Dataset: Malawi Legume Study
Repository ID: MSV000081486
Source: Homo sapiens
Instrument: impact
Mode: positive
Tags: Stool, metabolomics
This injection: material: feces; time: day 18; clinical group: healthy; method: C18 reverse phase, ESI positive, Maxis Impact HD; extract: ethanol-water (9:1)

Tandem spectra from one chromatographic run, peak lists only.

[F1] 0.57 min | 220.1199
81.0795[7]|90.0611[54]|98.0276[8]|132.1037[47]|133.1092[9]|158.0676[7]|173.1317[26]|184.0917[13]|202.1128[25]|220.1223[100]

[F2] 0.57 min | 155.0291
85.0682[8]|91.0596[10]|113.0356[9]|119.0536[9]|120.0612[11]|128.0681[12]|129.0269[10]|131.0037[11]|134.1173[7]|155.0274[100]

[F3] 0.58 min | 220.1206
86.1029[13]|90.0590[31]|116.0401[13]|124.0802[29]|132.1075[26]|184.0986[33]|185.0974[12]|202.1066[24]|203.1151[12]|220.1199[100]

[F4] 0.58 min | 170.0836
84.9651[9]|111.0280[6]|124.0788[12]|139.0471[7]|142.0871[15]|152.0638[6]|155.0290[47]|157.0569[13]|165.0478[9]|170.0843[100]

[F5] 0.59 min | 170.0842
88.9564[4]|103.0566[6]|123.0949[5]|124.0803[34]|128.0034[5]|140.0052[4]|155.0289[43]|163.0783[4]|168.0666[8]|170.0840[100]

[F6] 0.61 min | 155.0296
91.0577[9]|92.9701[6]|103.9603[6]|111.0525[6]|119.0684[8]|120.0635[12]|122.0642[8]|128.0360[8]|129.0112[7]|155.0279[100]

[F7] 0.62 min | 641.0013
192.9774[20]|274.9293[18]|307.0752[19]|433.9901[23]|518.0000[18]|529.4928[18]|581.9871[18]|594.1433[19]|602.0203[37]|640.9999[100]

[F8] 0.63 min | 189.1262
86.1007[30]|97.0685[10]|132.1093[68]|143.1222[100]|153.0593[15]|162.0102[10]|167.9803[13]|169.0298[10]|171.1163[9]|189.1229[91]

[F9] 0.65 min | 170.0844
83.0886[3]|99.0471[2]|119.0427[2]|124.0792[17]|147.0487[3]|155.0293[42]|155.9864[4]|160.0426[3]|168.0645[3]|170.0847[100]

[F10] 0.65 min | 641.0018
196.8782[25]|366.1604[22]|373.0318[27]|411.9236[33]|444.7282[22]|446.0914[23]|450.0996[33]|519.9966[24]|602.0198[100]|603.0356[32]

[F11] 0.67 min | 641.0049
228.0021[17]|263.9692[17]|321.2196[17]|395.9902[23]|589.0372[16]|591.4506[17]|602.0190[92]|603.0139[20]|620.9724[16]|641.0004[100]

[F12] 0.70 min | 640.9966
272.3318[43]|307.9857[43]|331.9513[38]|436.9697[28]|485.0035[27]|574.0060[45]|593.5659[29]|595.9716[36]|602.0301[40]|640.9982[100]
